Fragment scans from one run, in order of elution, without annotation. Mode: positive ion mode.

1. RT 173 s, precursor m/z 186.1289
75.0241   22
85.0562   40
113.0597   32
155.0240   42
156.0904   25
162.0117   27
163.1126   40
163.9566   13
164.0963   39
164.1239   19
169.0877   20
172.0584   23
181.1258   46
186.1307   100

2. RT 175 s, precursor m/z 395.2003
143.9780   5
185.0792   7
185.1141   71
186.1165   6
226.9583   5
228.1718   4
231.0518   4
233.0768   100
233.1260   4
234.0755   16
235.0176   5
235.0513   5
241.0638   6
249.1063   5
337.1080   6
347.0075   5
347.1220   4
393.2259   7

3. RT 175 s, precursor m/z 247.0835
91.0567   67
107.0715   71
132.0220   54
157.0518   34
174.8631   56
175.0620   100
193.0703   67
207.1732   64
219.0714   86
219.1025   76
237.0839   84

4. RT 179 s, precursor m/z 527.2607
181.0554   3
185.1154   8
211.0847   2
233.0837   3
260.9915   2
261.0855   3
281.1276   2
328.0412   2
339.0923   3
339.2229   2
364.4023   3
365.0024   3
365.0841   14
365.1332   100
366.0628   4
366.1398   24
367.1399   4
486.1581   2

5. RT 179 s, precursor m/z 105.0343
105.0341   100
105.0705   11
105.2099   3

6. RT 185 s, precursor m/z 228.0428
83.0825   19
127.0669   5
127.1117   20
149.0599   100
176.9292   21
183.0332   18
200.0396   21
201.1252   22
209.1459   20
210.1495   18
211.0965   97
211.1653   12
212.0962   29
219.0441   31
228.0439   100

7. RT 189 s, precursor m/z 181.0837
101.0968   11
123.0428   18
155.1119   15
159.9448   10
163.0701   13
163.1340   100
164.1370   53
173.0458   14
181.0837   22

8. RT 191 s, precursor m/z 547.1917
233.0760   14
234.0853   2
337.1029   100
338.1047   21

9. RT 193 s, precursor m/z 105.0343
105.0319   100
105.0701   41

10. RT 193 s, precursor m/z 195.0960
161.0980   100

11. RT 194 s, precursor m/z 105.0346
105.0344   100
105.0687   10
105.2333   3

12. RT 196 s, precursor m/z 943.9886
233.0869   13
242.1323   18
337.1072   18
365.1260   17
449.0623   23
501.3320   22
521.8063   14
616.9039   12
633.1493   19
651.3245   12
665.3950   14
687.0667   12
693.2689   16
720.9250   12
735.7076   10
793.8280   16
816.6232   15
943.9964   100

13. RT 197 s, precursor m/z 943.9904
256.1379   6
261.1107   16
309.2072   12
330.9781   9
337.0746   18
337.1202   10
355.2532   22
380.9279   11
391.0126   4
391.0844   11
429.1404   15
453.1183   7
507.0594   10
529.0528   7
616.0247   11
871.5547   5
932.4401   4
943.9966   100

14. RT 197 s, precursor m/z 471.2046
111.1207   11
126.0520   16
185.1170   14
196.0862   11
197.0446   15
231.7809   12
233.0254   16
233.0826   58
234.0841   30
236.7345   13
261.1122   100
262.0647   14
337.0286   14
337.0974   13
338.0845   12
341.0574   16
365.1371   12
469.4794   19

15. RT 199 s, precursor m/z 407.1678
105.0342   6
109.0964   5
197.0075   8
197.0622   4
197.0842   7
206.0732   7
233.0367   11
233.0769   100
234.0818   17
261.1003   6
263.0736   4
281.3179   5
331.1770   5
337.0677   4
339.1864   7
347.2162   4
391.0583   8
405.2924   4

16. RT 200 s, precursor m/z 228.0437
105.0345   27
107.0780   8
111.0734   17
114.0957   17
149.0593   52
150.0487   16
151.0972   33
191.1740   23
211.0721   43
211.0935   70
217.9403   24
228.0419   100

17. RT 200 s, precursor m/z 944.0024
306.8094   8
337.0899   4
337.1165   7
338.1065   10
380.8625   4
399.7482   5
412.1552   6
418.8898   5
436.1014   10
487.8715   5
513.1181   6
574.8729   4
585.1863   5
627.2164   8
635.3245   7
766.4691   4
887.3338   9
943.9896   100

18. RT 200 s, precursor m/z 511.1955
85.0900   14
216.0812   8
233.0732   20
238.0267   5
315.2773   6
326.8933   11
337.0092   15
337.1045   100
338.0815   14
339.1151   13
339.4135   5
392.9130   6
399.0809   10
431.1525   11
485.9690   10
491.2956   13
508.5427   12
509.3874   15

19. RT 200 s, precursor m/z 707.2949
176.1156   3
243.1038   4
331.0709   4
337.1288   4
365.0448   10
365.1364   100
366.0638   3
366.1255   25
367.1478   10
368.6665   3
393.3091   3
407.0278   3
408.0670   3
465.1015   5
470.7876   5
508.9607   3
566.3039   3
688.0875   3

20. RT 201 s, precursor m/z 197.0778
91.0562   8
105.0360   10
154.1179   7
161.9990   6
179.0027   12
179.1128   4
191.0490   3
197.0756   100

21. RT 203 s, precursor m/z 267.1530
97.1013   52
105.0120   27
121.0480   100
123.0794   71
153.0970   90
185.0566   50
185.1071   54
201.0297   18
214.9528   31
215.0212   37
221.1506   39
248.2114   53
249.1275   63
251.2034   68
265.1340   34

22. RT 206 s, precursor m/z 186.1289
95.0855   8
99.0633   6
125.0598   5
127.0895   10
145.1034   6
147.0957   6
157.1071   8
163.0264   9
163.1157   100
163.9473   5
164.0447   6
164.1198   19
165.1033   7
179.9795   6
181.0664   5
181.1230   24
182.1293   5
186.1324   81

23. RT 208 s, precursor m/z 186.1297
85.0433   7
87.0340   9
95.0812   8
102.9707   5
105.0194   16
109.0598   8
125.0474   5
127.0982   9
139.0959   7
145.1046   27
148.0149   6
163.1143   48
164.1077   6
169.9972   5
181.1061   8
181.1299   40
182.0877   6
186.1308   100

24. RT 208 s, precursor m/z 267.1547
127.0759   17
141.1254   23
163.0732   27
169.1790   20
185.0916   25
199.0515   23
208.0690   14
209.1536   5
217.0391   10
224.7649   17
244.0227   21
251.0840   14
251.1933   30
255.0945   17
267.1568   100

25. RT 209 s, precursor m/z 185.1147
93.0722   6
95.0185   4
98.9875   4
99.0646   4
109.0796   3
140.0795   3
143.0884   6
145.1028   5
146.9588   4
155.0157   4
161.1039   5
163.0392   3
163.0687   5
163.1144   67
166.0935   4
166.1300   4
181.1236   22
185.1150   100

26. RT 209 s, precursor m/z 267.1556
124.0432   17
153.1250   13
183.1376   22
193.0285   15
209.1059   18
215.0307   18
223.0801   13
247.1553   9
248.7194   5
248.9897   6
249.1368   12
251.1687   13
256.1027   15
257.0099   14
267.1523   100

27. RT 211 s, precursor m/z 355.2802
199.1108   27
203.1003   11
233.0844   30
279.2171   9
279.2766   20
291.0431   12
291.2928   30
299.1886   7
318.9860   11
335.2185   21
337.1626   19
353.6615   15
355.2805   100

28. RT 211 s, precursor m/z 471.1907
121.0124   9
233.0725   33
261.0521   15
261.1175   100
262.1079   29
263.1140   10
272.9952   12
305.1512   18
312.2531   7
337.0993   21
347.0544   11
365.0961   8
385.1530   8
409.2947   9
429.2819   10
437.9550   8
468.4734   9
469.3876   10

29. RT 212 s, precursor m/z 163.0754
89.0625   8
101.0870   4
105.0080   3
105.0313   32
106.0376   3
127.0452   4
140.0374   3
145.0951   2
151.0708   4
157.0120   4
163.0733   100

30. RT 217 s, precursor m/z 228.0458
99.0479   22
105.0306   20
105.9326   22
107.0928   27
111.9634   15
149.0629   100
151.1161   30
160.9888   14
209.1589   22
211.0595   12
211.0908   65
212.0950   32

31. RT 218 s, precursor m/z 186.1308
103.0605   6
127.0775   12
135.0830   6
145.1076   33
146.0899   7
149.1277   8
163.0715   7
163.1117   67
163.2093   3
164.1208   18
181.1107   21
181.1320   41
186.1287   100

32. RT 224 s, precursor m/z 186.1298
95.0092   7
99.0435   7
99.0628   11
122.0473   5
127.0951   9
128.0932   7
145.1057   15
161.0898   6
163.0293   7
163.0729   6
163.1158   98
164.0671   6
164.0972   7
164.1214   8
169.0886   5
181.1021   10
181.1264   28
186.1269   100

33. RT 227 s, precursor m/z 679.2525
337.1045   54
338.1069   10
365.1349   100
366.0830   2
366.1323   17
367.1412   3
368.1409   2

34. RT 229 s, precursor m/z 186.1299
99.0611   4
101.0378   3
105.0211   3
107.0534   4
125.0843   4
127.0950   7
145.1056   14
161.1045   3
163.0598   7
163.1151   100
164.0815   3
164.0989   4
164.1198   6
170.0400   4
170.0785   4
181.1243   18
182.1198   7
186.1290   58

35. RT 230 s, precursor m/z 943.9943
131.0761   15
151.0770   10
192.0298   14
195.1049   14
233.0598   11
249.1134   10
324.7827   15
337.0742   17
337.0931   22
363.1003   9
365.1387   15
472.8948   11
529.3159   10
540.2823   18
595.1929   10
901.0378   19
940.4185   12
944.0004   100

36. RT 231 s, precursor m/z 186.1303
125.0586   4
127.0309   4
127.0961   8
128.0972   5
141.0816   4
145.0832   5
145.1069   7
150.0999   3
163.0543   5
163.1135   96
164.1174   9
165.1141   4
181.0410   5
181.0715   3
181.1230   31
182.1232   6
184.0896   3
186.1292   100

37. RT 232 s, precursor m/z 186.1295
75.0290   4
79.0148   5
85.0611   4
103.0635   6
107.0357   4
109.0988   6
121.0702   7
123.0822   4
127.0948   6
145.1031   16
163.0556   7
163.1153   100
164.1156   23
167.0473   4
169.1293   4
181.0376   5
181.1250   33
186.1292   93

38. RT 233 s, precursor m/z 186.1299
99.0639   5
100.0593   3
121.0685   2
127.0844   4
128.1035   3
144.1209   3
145.0777   2
145.1015   10
153.9055   3
163.0516   4
163.1138   100
164.1188   13
175.0094   2
181.0890   8
181.1245   31
181.8393   2
182.1093   4
186.1311   90

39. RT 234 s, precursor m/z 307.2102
127.0691   22
170.9990   14
171.0252   17
193.1045   16
196.9128   19
197.0079   23
215.0096   8
218.8722   13
223.1330   12
239.1020   31
244.9606   14
261.0961   14
265.0649   16
282.8377   15
283.0477   16
289.1982   20
291.2954   16
307.2059   100

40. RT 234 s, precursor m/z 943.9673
95.0095   20
233.0717   38
260.0398   16
337.0978   26
361.1892   17
390.9427   14
398.8907   14
402.0566   14
413.3053   15
440.8076   17
453.1859   13
480.2254   28
520.2946   16
597.9353   13
623.8926   14
628.3275   12
682.2354   19
943.9727   100

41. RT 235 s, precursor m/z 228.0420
97.0615   24
121.0236   20
123.1190   13
127.1048   18
149.0578   77
149.1327   17
150.0626   14
163.0260   24
163.0983   25
184.1873   23
189.0101   16
209.1078   14
209.1491   16
209.1990   18
211.1028   30
211.1337   17
218.9719   13
228.0407   100

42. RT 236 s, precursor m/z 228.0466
85.0946   9
145.9336   6
149.0607   31
150.0695   8
173.2257   3
186.1012   14
187.1060   7
190.9905   7
191.1792   8
193.1180   9
203.9428   6
210.1414   7
210.1585   8
211.0956   32
228.0454   100

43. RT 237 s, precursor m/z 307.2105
107.0453   14
124.0043   13
151.0797   14
155.0277   25
165.1170   20
186.0192   18
196.9468   20
222.1075   22
239.1153   54
243.0772   27
251.1661   13
265.0785   21
266.0099   21
268.1013   14
289.1474   28
305.2531   19
305.3123   8
307.2113   100

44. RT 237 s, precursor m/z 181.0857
91.0583   29
97.9921   21
106.0306   21
107.0499   10
121.1026   16
125.0569   19
135.0573   13
159.9540   21
165.1575   14
181.0832   100

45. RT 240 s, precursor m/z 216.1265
101.0306   44
101.0606   48
105.0304   20
111.0447   25
129.0298   25
129.0519   100
131.1095   9
147.0525   40
170.1275   13
197.0107   18
198.1071   23

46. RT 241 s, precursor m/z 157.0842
105.9953   31
139.1078   23
140.7843   5
157.0861   100

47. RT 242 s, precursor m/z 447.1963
132.0710   10
179.0564   8
233.0794   100
234.0132   11
234.0873   17
235.0389   7
261.1131   6
281.0169   7
285.0336   12
299.1548   12
303.0013   7
315.1052   6
370.8977   8
389.1739   8
411.1544   8
412.1801   6
439.8494   7
445.2351   14

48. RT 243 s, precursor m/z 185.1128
95.0158   14
99.0587   15
105.0289   15
117.9353   11
125.0640   13
130.1105   12
135.0921   11
139.9631   11
159.9703   10
162.0085   4
163.0495   11
163.1151   53
181.1308   17
185.1138   100

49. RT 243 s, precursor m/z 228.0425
105.0348   57
109.0613   58
149.0617   75
149.1302   39
167.0970   43
181.1496   42
209.0874   38
209.1515   100
211.0991   82
212.1052   33

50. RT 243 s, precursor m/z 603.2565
226.1420   6
235.0285   7
239.0584   8
261.1063   51
262.1075   8
290.1509   9
297.0370   8
311.2496   9
337.1170   19
365.0103   7
365.1361   100
366.1308   24
367.0945   8
367.1379   9
395.0443   7
417.1227   8
420.2489   7
446.9883   7

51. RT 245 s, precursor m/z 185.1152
98.1033   18
149.1327   14
163.1165   58
167.0799   18
167.1089   18
185.1124   100

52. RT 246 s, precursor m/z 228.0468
105.0354   28
109.1057   14
141.0950   18
149.0590   100
150.0647   15
169.1165   18
209.1606   14
211.0997   57
211.1303   14
212.0702   17
228.0456   60

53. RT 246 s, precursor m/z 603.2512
121.1032   8
215.0251   8
227.1280   6
259.0947   6
261.0758   6
261.1099   52
262.0724   7
262.0945   8
262.1200   6
278.1936   7
309.1444   7
337.0439   8
337.1045   17
365.1348   100
366.0821   6
366.1354   10
395.0714   6
424.0734   6

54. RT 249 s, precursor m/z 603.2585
233.0781   12
234.0829   7
259.0938   10
261.1040   25
289.1389   11
291.0189   12
291.0722   11
291.1971   8
365.0844   30
365.1374   100
366.1232   14
366.1508   9
367.1277   13
367.1551   12
368.7564   9
523.4078   9
581.5851   12
588.2138   7

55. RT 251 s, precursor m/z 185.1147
112.9462   13
120.0516   9
126.0654   16
141.0925   11
144.1119   18
145.1044   26
161.9946   18
163.1197   34
169.2181   3
181.0934   18
181.1230   15
185.1137   100

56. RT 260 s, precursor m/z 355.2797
102.9732   14
123.0504   15
155.0531   16
217.0110   11
218.0880   16
222.0409   16
265.2169   14
291.0997   14
296.3053   14
319.0510   11
321.2426   4
326.1298   9
331.1924   8
335.2456   11
345.1778   14
355.2842   100

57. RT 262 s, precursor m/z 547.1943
233.0756   18
234.0903   3
235.0954   2
337.1033   100
338.1094   26
339.1143   2

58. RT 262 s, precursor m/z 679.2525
337.1059   65
338.1046   12
339.1071   2
365.0304   2
365.1352   100
366.1394   27

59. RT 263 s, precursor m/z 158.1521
102.0937   23
130.1221   12
139.0867   12
158.1503   100

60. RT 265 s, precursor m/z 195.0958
80.9465   86
105.0315   100

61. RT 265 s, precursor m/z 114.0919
83.0300   26
114.0886   100

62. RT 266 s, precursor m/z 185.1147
93.0327   11
101.9430   7
127.0970   14
145.1041   14
163.0996   8
167.0922   9
181.0424   10
185.1131   100

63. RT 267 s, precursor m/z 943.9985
172.0874   10
233.0926   9
261.2017   11
288.0857   13
288.8353   7
337.1096   11
366.1400   8
447.1746   8
465.0126   6
466.9611   6
517.2838   6
542.6041   6
589.1967   9
604.2668   9
629.0656   6
749.4091   8
781.7544   7
944.0000   100

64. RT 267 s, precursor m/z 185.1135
97.0834   3
128.9480   6
140.9532   4
141.9642   6
145.0935   5
163.1046   18
167.1108   5
169.0866   5
170.0551   8
181.1211   10
185.1152   100

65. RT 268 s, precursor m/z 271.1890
105.0310   45
149.0556   80
161.1322   27
178.9674   82
203.0560   75
211.1846   100
219.0019   84
219.0917   53
229.2066   73
236.0552   31
237.0987   80
247.0461   75
247.0838   73
250.0504   78

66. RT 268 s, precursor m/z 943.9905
248.2143   10
265.0156   9
267.0604   11
275.1604   13
326.1935   17
337.0573   15
386.1508   10
391.0982   17
457.0406   15
564.2005   9
626.9382   10
632.8444   9
634.9986   10
684.7242   12
707.3122   12
757.2571   11
761.0546   10
943.9887   100

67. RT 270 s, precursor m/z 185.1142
98.9617   4
105.0355   19
121.0755   8
123.0420   9
144.1437   9
145.1162   12
160.9428   5
160.9951   5
171.0611   7
181.1345   4
185.1107   100

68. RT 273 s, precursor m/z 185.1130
93.0318   3
99.9914   6
135.0104   4
145.1153   6
161.1025   5
163.1139   9
181.1260   15
181.9559   5
182.2187   7
185.1139   100

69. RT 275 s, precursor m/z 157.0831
105.0346   20
120.0938   17
157.0810   100

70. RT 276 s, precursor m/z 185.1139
95.0229   6
109.0662   6
111.1193   2
121.0614   8
145.1026   5
159.9737   9
163.1165   13
167.0787   17
178.9452   7
178.9856   6
179.1093   4
181.0123   3
181.1255   7
181.9541   5
185.1156   100

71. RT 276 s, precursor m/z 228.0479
129.1147   8
149.0616   20
158.9611   4
191.1768   10
209.1052   4
209.1637   8
211.0901   8
211.1373   4
211.2222   10
228.0452   100

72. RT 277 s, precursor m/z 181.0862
159.9711   100
163.1328   95

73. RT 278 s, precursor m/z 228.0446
105.0287   11
112.0551   14
126.0568   5
149.0596   63
156.0753   13
159.1093   17
167.1456   4
168.0669   6
173.0968   11
184.0770   14
198.9632   17
209.1571   11
211.0932   46
223.0081   15
228.0423   100

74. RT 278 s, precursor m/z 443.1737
168.9824   5
173.0546   9
180.9901   9
233.0260   7
233.0798   100
234.0776   13
267.1513   10
311.2285   9
320.6781   2
337.0648   15
337.1107   10
341.2224   5
345.0903   12
371.0945   10
397.2137   3
403.2028   10
427.2207   7
441.2951   6

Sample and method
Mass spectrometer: maXis
Run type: blank
Method: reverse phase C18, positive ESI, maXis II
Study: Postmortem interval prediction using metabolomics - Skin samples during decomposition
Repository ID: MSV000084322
